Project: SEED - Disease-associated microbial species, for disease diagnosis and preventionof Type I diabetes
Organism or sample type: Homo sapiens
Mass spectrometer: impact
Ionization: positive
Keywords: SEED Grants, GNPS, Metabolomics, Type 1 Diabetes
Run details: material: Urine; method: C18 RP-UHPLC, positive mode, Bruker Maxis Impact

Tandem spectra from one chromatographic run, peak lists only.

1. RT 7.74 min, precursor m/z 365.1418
105.035 572, 243.109 328, 303.189 492, 365.140 10000

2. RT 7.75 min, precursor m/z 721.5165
719.446 79, 719.501 61, 721.516 10000

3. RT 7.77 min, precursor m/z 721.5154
337.113 58, 719.447 63, 719.495 85, 721.516 10000

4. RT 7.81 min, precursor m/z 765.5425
133.087 76, 337.111 218, 338.118 114, 355.286 78, 451.276 707, 452.276 233, 762.496 144, 762.540 128, 763.492 182, 765.543 10000

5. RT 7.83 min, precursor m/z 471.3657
251.052 417, 307.111 547, 363.174 488, 383.332 345, 384.340 210, 425.346 377, 453.344 1146, 454.348 340, 469.331 292, 471.370 10000

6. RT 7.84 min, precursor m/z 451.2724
133.089 530, 205.162 899, 229.160 560, 233.160 1373, 247.174 361, 395.206 767, 435.331 500, 448.317 1169, 449.300 729, 451.272 10000

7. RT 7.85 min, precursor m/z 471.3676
251.050 557, 307.113 373, 363.177 442, 383.333 372, 384.335 222, 425.343 224, 453.340 1339, 454.342 331, 469.350 405, 471.370 10000

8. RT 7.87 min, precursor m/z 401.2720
105.034 587, 109.100 266, 113.061 263, 163.077 683, 215.020 236, 251.089 254, 311.305 378, 399.246 317, 399.312 10000, 401.271 2443

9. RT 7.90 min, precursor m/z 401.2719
107.087 254, 113.063 422, 125.020 555, 149.136 284, 163.077 458, 218.128 254, 311.298 636, 399.314 10000, 401.272 8657

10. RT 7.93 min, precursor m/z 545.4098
233.082 72, 337.112 217, 338.109 57, 542.364 61, 543.348 143, 543.394 146, 545.409 10000

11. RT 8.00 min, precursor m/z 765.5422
337.108 187, 365.144 110, 405.303 113, 449.309 3679, 450.312 1023, 451.316 233, 762.502 179, 762.540 252, 763.507 286, 765.543 10000

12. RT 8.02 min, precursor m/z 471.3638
147.118 377, 251.050 878, 307.111 1331, 363.177 776, 369.323 710, 411.328 1273, 412.334 466, 437.351 396, 469.353 989, 471.367 10000

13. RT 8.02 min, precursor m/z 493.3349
133.088 369, 337.216 276, 383.138 261, 439.201 780, 449.309 2245, 450.310 1116, 490.349 255, 491.248 279, 491.340 1689, 493.334 10000

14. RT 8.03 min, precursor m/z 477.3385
251.051 2480, 252.054 539, 307.112 2842, 343.225 295, 363.176 1938, 364.177 380, 475.312 1120, 475.338 977, 477.341 10000

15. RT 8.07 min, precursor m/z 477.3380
251.051 1265, 307.115 1265, 308.118 211, 337.209 169, 363.179 1042, 364.181 336, 443.277 169, 474.327 205, 475.320 551, 477.339 10000

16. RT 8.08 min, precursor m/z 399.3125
311.298 589, 337.111 782, 397.297 1777, 399.314 10000

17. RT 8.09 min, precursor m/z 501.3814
337.209 55, 339.230 91, 498.281 102, 499.350 231, 501.382 10000

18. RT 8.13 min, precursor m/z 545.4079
233.083 123, 337.109 728, 338.113 187, 543.326 240, 543.392 480, 545.408 10000

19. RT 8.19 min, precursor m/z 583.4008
180.993 428, 235.007 238, 263.000 668, 264.002 327, 267.160 270, 580.349 258, 581.310 206, 581.374 285, 581.410 312, 583.401 10000

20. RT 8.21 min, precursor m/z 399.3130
337.114 398, 397.263 380, 397.297 2537, 399.314 10000

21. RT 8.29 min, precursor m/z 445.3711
95.086 540, 163.113 547, 173.099 554, 191.106 1107, 287.204 554, 315.096 869, 399.328 701, 427.362 645, 442.330 1360, 443.337 10000

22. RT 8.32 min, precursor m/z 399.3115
163.078 720, 337.108 396, 397.296 2078, 399.314 10000

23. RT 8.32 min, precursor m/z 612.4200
337.107 141, 539.252 173, 609.362 159, 609.415 421, 609.924 256, 610.412 277, 612.421 10000

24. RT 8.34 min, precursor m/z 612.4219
173.133 67, 267.161 84, 283.264 76, 317.179 102, 337.107 96, 558.418 79, 609.413 355, 609.911 219, 610.412 237, 612.420 10000

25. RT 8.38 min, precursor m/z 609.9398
215.131 2064, 267.157 2996, 337.107 6142, 338.116 1916, 362.201 2187, 606.394 10000, 606.908 4202, 607.320 2187, 607.416 8793, 608.395 6609

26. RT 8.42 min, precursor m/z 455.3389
109.102 359, 331.219 701, 373.243 373, 437.347 701, 452.329 1151, 453.295 382, 453.337 896, 455.338 10000

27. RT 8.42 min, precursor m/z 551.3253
384.708 314, 449.261 613, 451.272 539, 477.251 1121, 495.254 763, 507.353 356, 548.370 294, 549.311 611, 549.386 590, 551.324 10000

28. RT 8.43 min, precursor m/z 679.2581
243.101 230, 337.107 5352, 338.112 934, 365.062 228, 365.140 10000, 366.144 2295, 367.146 447, 676.455 422, 676.514 259, 677.438 535

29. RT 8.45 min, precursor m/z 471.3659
187.039 1251, 363.183 613, 469.333 1409, 471.368 10000

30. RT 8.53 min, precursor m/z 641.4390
305.161 689, 325.201 632, 337.110 466, 341.144 149, 638.422 501, 638.915 194, 639.434 671, 641.441 10000

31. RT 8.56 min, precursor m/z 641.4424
117.094 94, 175.138 76, 305.162 229, 325.200 240, 337.108 479, 505.336 87, 638.433 117, 638.920 81, 639.433 339, 641.441 10000

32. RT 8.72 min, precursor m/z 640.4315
305.159 830, 325.203 1085, 337.108 1371, 637.408 1192, 637.501 1482, 638.418 947, 638.477 907, 638.509 1182, 638.917 576, 640.431 10000

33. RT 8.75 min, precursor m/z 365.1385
90.976 1075, 95.086 459, 158.964 1030, 161.020 433, 173.137 591, 300.885 520, 365.138 10000

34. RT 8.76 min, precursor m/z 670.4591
325.199 144, 365.133 92, 447.305 91, 667.078 134, 667.498 172, 668.458 153, 668.525 116, 668.759 221, 668.926 214, 670.461 10000

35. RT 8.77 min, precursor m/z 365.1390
90.977 1235, 158.967 513, 159.120 343, 226.950 433, 243.102 607, 300.885 1026, 365.137 10000

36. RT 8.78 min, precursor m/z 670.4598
117.091 59, 175.137 114, 389.255 66, 667.388 70, 667.445 126, 667.511 157, 668.441 124, 668.752 202, 668.928 159, 670.461 10000

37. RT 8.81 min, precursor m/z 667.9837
117.092 4233, 186.126 4324, 311.299 4324, 505.340 5767, 664.446 5557, 664.927 4114, 665.446 7476, 665.491 10000, 666.416 5317, 666.470 6787

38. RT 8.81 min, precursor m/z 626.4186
337.108 838, 541.014 645, 559.023 538, 603.412 510, 622.029 428, 623.038 9136, 623.366 827, 624.038 1522, 624.422 684, 626.417 10000

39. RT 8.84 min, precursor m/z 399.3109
337.107 1071, 397.329 1260, 399.311 10000

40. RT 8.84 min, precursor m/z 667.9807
186.129 2810, 311.293 2556, 325.205 2683, 389.258 2583, 621.428 3013, 664.462 3469, 665.110 2507, 665.424 6709, 665.501 10000, 666.439 2834

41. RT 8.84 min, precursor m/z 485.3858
322.868 323, 483.343 654, 485.384 10000

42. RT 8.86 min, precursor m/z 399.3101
337.111 512, 397.332 2593, 399.311 10000

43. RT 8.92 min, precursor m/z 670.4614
143.110 529, 337.107 473, 459.327 1379, 633.402 423, 667.386 437, 667.455 1166, 668.461 678, 668.524 566, 668.937 604, 670.459 10000

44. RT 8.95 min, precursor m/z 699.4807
117.092 138, 226.954 292, 337.104 145, 349.189 201, 401.239 131, 683.683 131, 696.450 218, 697.467 580, 697.961 261, 699.483 10000

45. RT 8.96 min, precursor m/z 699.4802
186.125 124, 226.951 181, 337.105 133, 349.184 113, 389.252 92, 696.445 153, 696.514 98, 697.466 369, 697.966 255, 699.481 10000

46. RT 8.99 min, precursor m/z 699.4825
226.950 82, 389.254 94, 447.298 79, 505.337 65, 679.455 78, 696.460 69, 697.465 148, 697.527 90, 697.964 113, 699.482 10000

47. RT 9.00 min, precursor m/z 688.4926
389.254 1177, 447.288 1036, 505.336 1318, 563.377 959, 621.424 859, 655.440 742, 672.677 795, 685.523 789, 686.453 10000, 686.954 7192

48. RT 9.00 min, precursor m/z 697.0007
117.089 1962, 186.125 1949, 337.101 2690, 389.253 3374, 505.352 2261, 506.344 1890, 679.458 1877, 693.462 10000, 694.459 9438, 695.468 3445

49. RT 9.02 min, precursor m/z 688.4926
117.090 1051, 175.135 1394, 389.254 2141, 447.299 1812, 505.348 1183, 563.381 1342, 621.422 919, 685.473 1434, 686.454 10000, 686.956 8125

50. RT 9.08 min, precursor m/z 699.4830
117.092 68, 226.951 133, 337.105 107, 349.183 86, 389.255 106, 505.338 93, 655.251 86, 697.477 114, 697.955 111, 699.482 10000

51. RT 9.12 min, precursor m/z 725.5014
599.433 1266, 677.235 2173, 709.459 1260, 722.122 1072, 722.466 2880, 722.805 3929, 723.143 5086, 723.477 3710, 723.812 1329, 725.500 10000

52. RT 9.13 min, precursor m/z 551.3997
119.088 1420, 133.104 800, 135.117 972, 145.101 1682, 159.117 1096, 173.133 827, 175.152 1923, 223.149 800, 549.379 5908, 551.395 10000

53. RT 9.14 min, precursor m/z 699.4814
226.951 820, 337.105 656, 349.190 702, 505.340 469, 655.254 469, 656.253 501, 696.473 750, 697.464 1017, 697.954 3060, 699.481 10000

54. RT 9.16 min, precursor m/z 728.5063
117.091 156, 599.428 332, 600.432 171, 724.973 350, 725.501 2739, 725.839 2998, 726.174 1797, 726.506 1063, 726.838 419, 728.503 10000

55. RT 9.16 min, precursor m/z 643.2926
337.114 425, 390.856 527, 639.752 668, 639.915 374, 640.094 600, 640.428 469, 640.940 432, 641.476 1254, 643.292 10000

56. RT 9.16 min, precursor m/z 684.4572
337.106 534, 365.141 477, 366.144 856, 367.146 635, 661.458 556, 661.959 493, 664.930 601, 680.947 942, 681.445 740, 684.455 10000

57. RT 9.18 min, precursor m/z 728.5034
117.092 117, 724.966 135, 725.502 1298, 725.729 95, 725.836 1501, 726.175 1058, 726.243 93, 726.508 503, 726.840 187, 728.504 10000

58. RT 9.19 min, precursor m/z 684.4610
365.136 388, 661.453 277, 665.174 641, 665.446 288, 680.946 804, 681.460 589, 681.526 359, 681.958 524, 682.465 293, 684.458 10000

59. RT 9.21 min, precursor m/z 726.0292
337.109 6032, 389.257 6581, 447.298 5709, 505.337 5234, 679.462 3927, 723.395 5843, 723.496 8820, 723.721 3927, 723.964 3756, 724.466 10000

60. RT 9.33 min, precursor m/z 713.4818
447.294 303, 563.385 340, 679.463 374, 701.460 309, 701.711 380, 710.116 450, 710.464 564, 711.468 680, 711.532 603, 713.481 10000

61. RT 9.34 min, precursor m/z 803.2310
226.951 251, 496.329 257, 782.504 288, 795.566 247, 799.583 496, 800.515 393, 800.593 360, 801.529 305, 801.595 428, 803.229 10000

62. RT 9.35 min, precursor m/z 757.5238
117.093 131, 175.134 109, 226.954 106, 337.101 83, 505.339 97, 728.502 87, 754.520 266, 755.504 159, 755.576 198, 757.524 10000

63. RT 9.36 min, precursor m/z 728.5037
712.709 273, 725.505 7837, 725.838 10000, 725.983 228, 726.173 7881, 726.335 157, 726.507 3572, 726.608 156, 726.836 1141, 728.499 2622

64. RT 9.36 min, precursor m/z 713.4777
330.892 219, 690.980 245, 701.448 324, 709.961 245, 710.455 329, 710.525 291, 711.444 215, 711.546 576, 711.937 256, 713.481 10000

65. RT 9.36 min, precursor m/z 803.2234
467.817 340, 496.335 332, 525.355 367, 782.515 242, 799.594 550, 800.529 287, 800.596 395, 801.513 273, 801.580 367, 803.229 10000

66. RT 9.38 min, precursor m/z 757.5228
175.137 82, 389.251 68, 447.295 71, 505.338 91, 563.379 94, 621.429 56, 754.538 66, 755.506 64, 755.564 108, 757.525 10000

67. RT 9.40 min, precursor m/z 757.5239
117.092 74, 389.261 51, 447.294 78, 505.338 68, 563.379 57, 621.424 56, 679.457 51, 755.569 104, 757.524 10000

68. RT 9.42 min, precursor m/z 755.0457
389.251 6113, 447.293 5229, 563.383 4739, 621.425 4507, 737.984 4475, 738.478 4536, 751.504 9429, 751.829 10000, 752.506 5972, 753.471 7793

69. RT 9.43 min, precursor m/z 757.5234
117.093 58, 389.252 55, 447.293 91, 505.337 77, 563.377 57, 621.420 67, 679.461 57, 755.573 69, 757.524 10000

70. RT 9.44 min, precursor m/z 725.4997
157.105 289, 467.310 271, 554.378 227, 722.140 311, 722.488 1255, 722.809 350, 723.147 439, 723.494 740, 723.985 230, 725.501 10000

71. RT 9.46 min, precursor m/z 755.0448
175.136 5635, 389.255 5576, 447.295 6465, 679.466 5254, 738.233 7920, 738.477 6841, 751.509 9810, 751.828 10000, 752.160 5669, 753.486 6294

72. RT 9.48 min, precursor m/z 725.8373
409.266 172, 467.314 175, 621.421 157, 722.137 202, 722.490 1378, 722.791 287, 723.137 220, 723.494 675, 724.122 233, 725.838 10000

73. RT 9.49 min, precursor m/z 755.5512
389.254 5430, 505.336 7764, 563.379 7739, 621.419 5098, 737.981 6001, 738.480 8022, 752.527 7002, 753.478 7954, 753.546 10000, 753.806 5215

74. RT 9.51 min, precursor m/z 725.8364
467.319 157, 525.353 169, 705.212 233, 722.136 207, 722.481 511, 722.807 351, 723.143 450, 723.480 178, 724.114 277, 725.837 10000

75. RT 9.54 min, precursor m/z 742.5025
226.957 348, 705.469 394, 725.503 534, 725.843 428, 727.224 764, 727.473 714, 739.480 457, 739.560 965, 740.582 454, 742.502 10000

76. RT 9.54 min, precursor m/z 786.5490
447.297 169, 762.180 161, 783.586 571, 783.880 574, 784.035 218, 784.214 334, 784.274 158, 784.540 210, 784.596 354, 786.545 10000

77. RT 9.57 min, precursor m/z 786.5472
563.381 128, 717.511 316, 718.519 150, 783.548 191, 783.597 201, 783.884 116, 784.215 113, 784.551 104, 784.600 115, 786.546 10000

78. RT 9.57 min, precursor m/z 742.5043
705.212 369, 705.469 352, 717.812 476, 718.144 394, 719.488 343, 725.501 646, 725.839 467, 739.568 1127, 740.583 581, 742.501 10000

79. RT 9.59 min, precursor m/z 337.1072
335.182 1840, 337.108 10000

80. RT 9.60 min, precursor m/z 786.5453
175.133 66, 389.253 60, 447.296 72, 505.336 82, 563.379 85, 717.507 105, 783.551 93, 783.592 99, 783.876 72, 786.546 10000

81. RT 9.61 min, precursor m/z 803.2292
117.093 239, 175.135 294, 186.126 304, 389.250 302, 447.297 280, 467.311 275, 563.378 235, 679.462 313, 737.512 268, 803.227 10000

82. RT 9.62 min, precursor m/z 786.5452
175.136 53, 186.125 51, 447.295 90, 505.336 57, 621.421 64, 717.508 65, 737.503 53, 783.602 65, 783.875 60, 786.545 10000

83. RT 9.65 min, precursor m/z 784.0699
117.092 2720, 389.253 3420, 447.295 3640, 563.380 4319, 621.421 4011, 737.505 3428, 780.850 9819, 781.184 10000, 781.524 9072, 781.857 4114

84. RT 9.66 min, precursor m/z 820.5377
785.539 449, 786.032 501, 786.548 10000, 787.046 7744, 787.550 4663, 788.049 1875, 795.864 633, 802.895 1400, 803.227 1080, 803.561 984

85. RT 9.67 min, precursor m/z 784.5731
117.092 3623, 175.133 2571, 447.297 4482, 505.341 3203, 563.383 3506, 621.426 2803, 780.852 6631, 781.190 10000, 781.523 7715, 781.851 3909

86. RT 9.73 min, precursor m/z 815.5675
447.299 243, 621.414 206, 786.551 564, 787.039 280, 795.540 375, 796.542 237, 811.529 244, 811.783 228, 812.536 284, 815.566 10000

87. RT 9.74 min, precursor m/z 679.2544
226.953 418, 337.108 3892, 338.115 848, 358.283 326, 365.139 10000, 366.142 2128, 367.148 311, 660.930 291, 661.182 354, 677.453 573

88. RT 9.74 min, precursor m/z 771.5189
158.965 421, 226.952 2128, 430.917 348, 725.506 379, 745.523 330, 751.506 548, 751.839 340, 769.501 629, 769.566 464, 771.522 10000

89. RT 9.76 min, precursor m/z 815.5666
157.105 123, 175.136 126, 389.254 141, 409.265 155, 621.421 173, 737.513 161, 786.552 127, 800.276 145, 812.019 118, 815.566 10000

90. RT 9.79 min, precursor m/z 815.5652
117.091 68, 186.128 77, 337.108 173, 447.292 102, 505.332 87, 563.378 74, 621.425 94, 679.467 113, 737.505 67, 815.566 10000

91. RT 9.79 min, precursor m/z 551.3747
158.963 280, 226.951 264, 240.919 337, 322.867 260, 337.106 444, 339.114 277, 551.373 10000

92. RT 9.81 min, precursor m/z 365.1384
90.977 4888, 158.965 3418, 226.952 2228, 243.101 726, 365.139 10000

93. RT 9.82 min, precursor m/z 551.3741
240.919 224, 282.317 228, 337.108 226, 338.111 255, 447.298 191, 551.373 10000

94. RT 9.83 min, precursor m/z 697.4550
90.975 1286, 158.964 1944, 226.954 8524, 683.703 1316, 686.447 1196, 693.808 1181, 694.489 2138, 695.481 3274, 695.544 6818, 697.459 10000

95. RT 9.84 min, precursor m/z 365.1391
90.977 8379, 158.967 2874, 161.019 997, 184.889 479, 226.953 1910, 365.139 10000

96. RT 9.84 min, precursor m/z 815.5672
117.091 62, 175.135 56, 447.295 70, 505.338 83, 563.375 73, 621.419 54, 679.463 55, 737.506 64, 815.566 10000

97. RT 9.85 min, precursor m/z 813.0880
117.091 6567, 175.133 4893, 389.251 7690, 447.297 9717, 505.337 7905, 563.378 10000, 621.420 6772, 679.467 7065, 737.508 8027, 795.545 6001

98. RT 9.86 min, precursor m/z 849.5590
337.107 964, 802.896 620, 803.230 599, 803.559 439, 814.561 474, 815.566 10000, 816.069 8726, 816.572 4282, 817.072 1885, 817.573 599

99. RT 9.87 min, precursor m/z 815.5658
117.092 67, 389.255 81, 447.294 76, 505.335 62, 563.377 86, 621.421 75, 679.463 61, 737.507 51, 815.566 10000

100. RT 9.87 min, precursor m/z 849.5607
337.107 754, 802.897 454, 803.224 1094, 814.554 652, 815.567 10000, 816.067 8076, 816.571 4724, 817.068 2025, 847.798 426, 849.563 553
